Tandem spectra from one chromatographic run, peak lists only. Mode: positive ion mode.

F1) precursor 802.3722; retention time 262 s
<peaks>
297.1812 = 9
322.1768 = 16
323.1779 = 5
441.2244 = 5
442.2298 = 5
444.2352 = 5
446.2505 = 18
534.2585 = 5
596.2831 = 7
616.3094 = 8
716.3257 = 7
742.3406 = 13
743.3420 = 5
759.3708 = 6
802.3721 = 100
</peaks>

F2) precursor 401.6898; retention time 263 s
<peaks>
71.0494 = 34
85.0284 = 83
86.0315 = 4
99.0443 = 6
126.0543 = 6
129.0543 = 53
130.0581 = 4
147.0649 = 24
162.0768 = 9
163.1216 = 5
173.1067 = 7
174.1137 = 7
175.1218 = 12
187.1222 = 34
199.1222 = 5
213.1386 = 12
215.1189 = 6
223.1228 = 9
236.1303 = 9
253.1344 = 4
295.1658 = 5
297.1807 = 18
299.1460 = 5
309.1593 = 9
313.1542 = 8
321.1804 = 25
322.1818 = 8
331.1661 = 7
336.1939 = 8
358.6652 = 10
359.1685 = 5
371.6738 = 100
372.1753 = 37
372.6767 = 9
401.6877 = 8
</peaks>

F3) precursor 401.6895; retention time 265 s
<peaks>
71.0492 = 35
85.0283 = 69
111.0434 = 4
126.0545 = 6
129.0543 = 54
130.0578 = 4
147.0648 = 21
162.0774 = 9
173.1065 = 8
174.1141 = 5
175.1232 = 7
182.1086 = 4
187.1225 = 30
213.1389 = 12
215.1173 = 9
223.1227 = 9
224.1275 = 5
236.1298 = 9
253.1324 = 4
297.1811 = 17
298.1834 = 4
299.1458 = 5
309.1599 = 9
313.1548 = 7
321.1809 = 25
322.1816 = 8
331.1656 = 6
336.1925 = 11
358.6671 = 12
359.1671 = 4
371.6735 = 100
372.1753 = 44
372.6764 = 9
401.6905 = 4
</peaks>

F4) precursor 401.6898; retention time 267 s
<peaks>
71.0491 = 29
85.0283 = 66
126.0540 = 7
129.0542 = 55
147.0648 = 19
162.0775 = 8
173.1068 = 5
175.1222 = 6
187.1227 = 26
213.1375 = 11
215.1165 = 6
223.1221 = 9
236.1305 = 5
295.1665 = 5
297.1801 = 16
309.1590 = 11
313.1525 = 5
321.1802 = 22
322.1833 = 6
336.1928 = 8
358.6662 = 15
371.6735 = 100
372.1750 = 47
372.6764 = 12
401.6892 = 6
</peaks>

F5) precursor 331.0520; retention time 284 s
<peaks>
78.9664 = 5
97.0284 = 7
101.0054 = 7
106.9984 = 16
115.0389 = 10
129.0004 = 16
134.9930 = 16
137.0452 = 100
138.0486 = 7
147.0108 = 24
177.0038 = 22
183.0331 = 26
195.0145 = 40
</peaks>

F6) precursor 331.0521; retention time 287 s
<peaks>
78.9667 = 8
97.0285 = 7
101.0052 = 6
106.9982 = 21
115.0391 = 11
129.0002 = 12
134.9933 = 15
137.0455 = 100
138.0480 = 5
147.0108 = 23
177.0041 = 15
183.0332 = 23
195.0142 = 31
</peaks>

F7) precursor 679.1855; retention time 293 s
<peaks>
84.0444 = 4
126.0546 = 39
138.0545 = 17
144.0651 = 21
168.0647 = 7
186.0755 = 29
204.0861 = 8
247.0919 = 100
248.0963 = 8
409.1461 = 5
614.2559 = 5
</peaks>

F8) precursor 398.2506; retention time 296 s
<peaks>
72.0807 = 9
115.0871 = 2
141.0653 = 7
183.0869 = 19
184.0901 = 2
194.1282 = 3
195.1124 = 21
196.1157 = 3
212.1392 = 4
237.1340 = 45
238.1369 = 6
254.1607 = 5
265.1288 = 2
281.1715 = 4
282.1555 = 3
336.2024 = 6
353.2294 = 2
398.2502 = 100
</peaks>

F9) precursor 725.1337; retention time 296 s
<peaks>
126.0544 = 38
138.0544 = 15
144.0649 = 22
168.0648 = 6
186.0753 = 29
247.0916 = 100
248.0948 = 10
409.1450 = 5
</peaks>

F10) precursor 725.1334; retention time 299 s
<peaks>
84.0443 = 6
126.0546 = 47
138.0546 = 25
144.0650 = 26
168.0651 = 9
186.0756 = 36
247.0919 = 100
248.0952 = 11
409.1451 = 7
</peaks>

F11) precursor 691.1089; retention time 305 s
<peaks>
84.0443 = 4
126.0546 = 35
138.0545 = 26
144.0650 = 28
168.0649 = 10
186.0754 = 38
247.0918 = 100
248.0951 = 9
</peaks>

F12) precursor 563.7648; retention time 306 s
<peaks>
127.0327 = 7
184.0905 = 8
185.0974 = 33
186.1053 = 25
230.0953 = 15
244.0935 = 6
541.7722 = 17
542.2747 = 11
542.7682 = 5
562.2591 = 9
563.7652 = 100
</peaks>

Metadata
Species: Corallistidae (sponge)
Extract: dichloromethane-methanol (1:1)
Setting: Solomon Islands
Material: frozen sponge tissue
Method: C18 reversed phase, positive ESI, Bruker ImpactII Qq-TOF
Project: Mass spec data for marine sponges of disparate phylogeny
